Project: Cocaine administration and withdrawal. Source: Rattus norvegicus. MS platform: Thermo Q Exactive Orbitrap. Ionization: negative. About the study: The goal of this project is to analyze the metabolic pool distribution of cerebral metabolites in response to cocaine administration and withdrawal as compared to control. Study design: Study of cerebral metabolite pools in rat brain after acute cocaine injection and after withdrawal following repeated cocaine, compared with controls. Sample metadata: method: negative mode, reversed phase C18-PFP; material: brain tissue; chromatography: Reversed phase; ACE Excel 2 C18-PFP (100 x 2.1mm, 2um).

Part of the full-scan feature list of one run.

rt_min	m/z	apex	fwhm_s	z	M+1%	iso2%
5.31	599.3	6.6e4	4	-	-	-
5.31	530.8	8.1e6	2	1	31	-
5.31	554.8	4.4e6	2	1	46	-
5.31	325.3	3.4e6	2	1	16	-
5.31	481.3	8.7e5	2	-	-	-
5.31	553.7	8.0e5	3	-	-	-
5.31	265.2	6.6e5	1	-	-	-
5.31	529.5	5.9e5	4	-	-	-
5.31	337.1	1.1e5	4	-	-	-
5.32	529.8	5.9e5	4	-	-	-
5.32	660.4	3.4e5	4	-	-	-
5.32	636.3	2.1e5	3	-	-	-
5.32	271.3	1.6e5	2	-	-	-
5.32	295.4	1.4e5	3	-	-	-
5.33	253.2	1.4e8	2	1	17	2
5.33	506.9	5.8e7	2	1	32	6
5.33	619.3	3.9e7	2	1	29	5
5.33	506.2	1.4e7	2	-	-	-
5.33	299.0	9.0e5	2	1	32	-
5.33	861.5	7.5e5	3	1	36	18
5.33	298.4	5.2e5	3	-	-	-
5.33	285.3	1.2e5	4	-	-	-
5.33	469.2	7.5e4	3	-	-	-
5.33	595.3	2.5e7	2	1	31	6
5.33	684.4	2.0e5	2	-	-	-
5.34	495.0	5.9e6	2	1	28	-
5.34	494.3	1.6e6	2	-	-	-
5.34	556.0	1.1e6	2	-	-	-
5.34	612.4	2.6e5	2	-	-	-
5.35	241.2	1.5e7	2	1	16	3
5.35	556.9	2.8e6	2	-	-	-
5.35	580.8	6.9e5	3	-	-	-
5.35	520.1	6.0e5	2	-	-	-
5.35	315.3	2.9e5	2	-	-	-
5.35	327.3	1.9e7	2	1	27	-
5.35	532.8	3.1e6	3	1	27	-
5.35	520.8	2.5e6	1	-	-	-
5.35	544.4	3.1e5	3	-	-	-
5.35	545.5	2.3e5	2	-	-	-
5.36	630.7	6.6e6	2	1	37	-
5.36	654.6	2.1e6	1	1	49	-
5.36	533.1	1.2e6	3	-	-	-
5.36	521.3	6.1e5	2	-	-	-
5.36	645.4	3.1e5	2	-	-	-
5.36	349.0	2.5e5	2	-	-	-
5.36	945.1	1.3e5	1	-	-	-
5.37	303.3	8.8e7	2	1	21	3
5.37	279.3	8.0e7	2	1	20	3
5.37	606.8	2.8e7	2	1	20	-
5.37	558.9	2.5e7	2	1	34	5
5.37	582.9	2.3e7	2	1	32	-
5.37	608.2	9.4e6	3	-	-	-
5.37	605.7	2.5e6	2	-	-	-
5.37	581.7	2.4e6	2	-	-	-
5.37	339.3	1.5e6	2	1	12	17
5.37	862.8	2.9e5	2	-	-	-
5.37	452.5	2.4e5	2	-	-	-
5.37	112.0	1.0e5	5	-	-	-
5.37	558.1	4.0e6	3	-	-	-
5.37	621.3	3.9e6	2	1	34	4
5.37	324.9	6.5e5	2	1	20	-
5.37	297.3	3.2e5	2	-	-	-
5.37	922.7	7.2e4	2	-	-	-
5.38	547.0	4.7e6	2	1	28	7
5.38	632.7	3.5e6	2	-	-	-
5.38	571.4	1.7e6	2	1	30	9
5.38	546.2	7.3e5	2	-	-	-
5.38	638.4	6.8e5	2	1	38	-
5.38	496.2	3.4e5	2	1	34	-
5.38	291.3	2.8e5	3	-	-	-
5.38	313.4	1.3e5	4	-	-	-
5.38	292.4	1.3e5	2	-	-	-
5.38	391.3	6.9e4	3	-	-	-
5.39	329.3	7.4e7	2	1	23	3
5.39	267.3	1.5e7	2	1	18	2
5.39	608.8	8.2e6	2	1	25	-
5.39	478.4	2.9e5	2	1	45	-
5.39	656.3	2.5e5	4	-	-	-
5.39	681.4	1.7e5	2	-	-	-
5.39	658.8	1.5e7	1	1	36	10
5.39	483.3	2.8e6	1	1	23	3
5.39	534.8	2.0e6	2	-	-	-
5.39	317.4	1.7e5	3	-	-	-
5.39	775.0	9.6e4	3	-	-	-
5.40	584.7	4.1e6	1	1	29	-
5.41	522.2	1.0e7	2	1	32	8
5.41	300.9	8.6e5	3	-	-	-
5.41	388.2	3.2e5	2	-	-	-
5.41	544.4	2.9e5	2	-	-	-
5.41	701.0	9.9e4	2	-	-	-
5.41	255.3	1.2e8	3	1	17	2
5.41	597.3	1.5e7	2	1	33	7
5.41	435.3	3.1e5	2	1	44	-
5.41	635.4	2.9e5	3	-	-	-
5.41	417.5	9.8e4	2	-	-	-
5.42	510.9	6.0e7	2	1	25	6
5.42	305.3	4.8e7	2	1	20	3
5.42	560.8	1.7e7	2	-	-	-
5.42	350.9	2.7e5	2	-	-	-
5.42	325.3	1.7e5	3	-	-	-
5.42	514.4	1.3e5	5	-	-	-
5.43	610.8	7.7e6	2	1	32	-
5.43	509.4	3.5e6	1	-	-	-
5.43	559.5	3.1e6	2	-	-	-
5.43	634.7	1.8e6	2	1	25	27
5.43	536.9	2.6e7	2	1	25	3
5.43	586.7	6.1e6	2	1	44	5
5.43	536.1	3.1e6	2	-	-	-
5.43	585.7	1.3e6	3	-	-	-
5.43	293.3	8.0e5	2	-	-	-
5.43	687.5	1.4e5	3	-	-	-
5.44	587.2	1.5e6	3	-	-	-
5.44	585.4	8.3e5	3	-	-	-
5.44	627.1	3.5e5	1	-	-	-
5.44	647.3	2.9e5	1	-	-	-
5.44	549.4	2.6e5	3	-	-	-
5.45	473.5	1.9e6	2	-	-	-
5.45	727.1	1.0e5	3	-	-	-
5.46	281.3	1.9e8	3	1	19	2
5.46	563.0	1.0e8	3	1	31	6
5.46	562.1	2.8e7	2	-	-	-
5.46	923.0	1.2e5	2	-	-	-
5.46	604.2	1.1e5	3	-	-	-
5.46	638.6	8.1e4	5	-	-	-
5.47	327.0	1.0e6	2	1	20	-
5.47	944.8	2.3e5	2	-	-	-
5.47	628.9	1.3e5	2	-	-	-
5.47	924.3	1.2e5	5	-	-	-
5.47	294.3	8.3e4	4	-	-	-
5.47	633.0	7.8e4	4	-	-	-
5.47	640.3	3.8e6	2	1	28	5
5.47	498.3	2.3e6	2	1	28	-
5.47	355.5	2.2e5	2	-	-	-
5.47	611.4	1.7e5	4	-	-	-
5.47	802.3	1.2e5	2	-	-	-
5.47	392.5	8.5e4	3	-	-	-
5.47	974.5	8.0e4	5	-	-	-
5.48	551.0	4.2e6	2	1	35	5
5.48	612.9	3.4e6	2	1	27	-
5.48	550.3	1.5e6	2	-	-	-
5.48	973.0	1.2e5	2	-	-	-
5.49	331.3	2.2e7	2	1	26	4
5.49	612.2	1.1e6	3	-	-	-
5.49	474.4	8.8e5	5	1	24	-
5.49	600.8	4.0e5	2	-	-	-
5.49	601.7	4.0e5	1	-	-	-
5.49	602.8	3.1e5	2	-	-	-
5.49	293.3	2.8e5	3	-	-	-
5.49	599.7	1.7e5	2	-	-	-
5.49	665.2	1.7e5	2	-	-	-
5.49	924.9	6.8e4	3	-	-	-
5.49	662.1	2.3e5	3	-	-	-
5.49	475.3	1.8e5	3	-	-	-
5.49	335.2	1.7e5	2	-	-	-
5.49	949.1	1.4e5	2	-	-	-
5.49	247.4	1.1e5	2	-	-	-
5.49	414.9	1.0e5	2	-	-	-
5.49	376.8	9.3e4	2	-	-	-
5.49	299.4	9.0e4	2	1	24	-
5.49	229.1	6.4e4	2	-	-	-
5.50	253.3	2.7e5	6	-	-	-
5.50	872.1	1.3e5	4	-	-	-
5.50	874.7	1.1e5	6	-	-	-
5.50	254.4	9.1e4	4	-	-	-
5.50	427.1	6.7e4	3	-	-	-
5.51	319.3	1.6e6	2	-	-	-
5.51	248.3	2.4e5	2	1	24	-
5.51	302.3	7.7e4	2	-	-	-
5.51	321.3	6.8e4	2	-	-	-
5.51	269.2	4.0e7	3	1	18	2
5.51	538.9	3.9e6	2	1	18	6
5.51	576.8	1.6e6	1	1	39	4
5.51	589.0	2.6e5	2	1	50	-
5.51	537.7	1.8e5	3	-	-	-
5.51	588.3	1.5e5	2	-	-	-
5.51	951.1	9.4e4	2	-	-	-
5.51	889.2	8.9e4	2	-	-	-
5.51	896.4	6.3e4	2	-	-	-
5.52	307.3	1.3e7	2	1	22	3
5.52	450.3	2.0e6	2	1	27	6
5.52	205.1	8.0e5	2	1	19	2
5.52	901.0	2.8e5	2	1	37	18
5.52	314.9	1.5e5	3	1	21	-
5.53	339.3	1.1e5	2	-	-	-
5.53	349.4	9.7e4	2	1	27	-
5.53	357.3	1.3e6	2	1	30	5
5.53	476.3	8.6e5	1	1	22	5
5.53	279.3	2.7e5	5	-	-	-
5.53	402.4	9.3e4	1	-	-	-
5.53	368.3	6.9e4	1	1	21	-
5.53	237.2	6.4e4	2	1	22	-
5.54	871.4	2.7e5	2	1	59	-
5.54	435.3	7.7e4	2	-	-	-
5.54	599.3	1.7e5	2	-	-	-
5.54	875.1	1.4e5	3	-	-	-
5.54	603.0	1.2e5	2	-	-	-
5.54	897.4	1.1e5	1	-	-	-
5.55	295.3	1.4e7	2	1	22	3
5.55	591.0	3.5e5	1	1	37	12
5.55	345.4	2.3e5	6	1	37	-
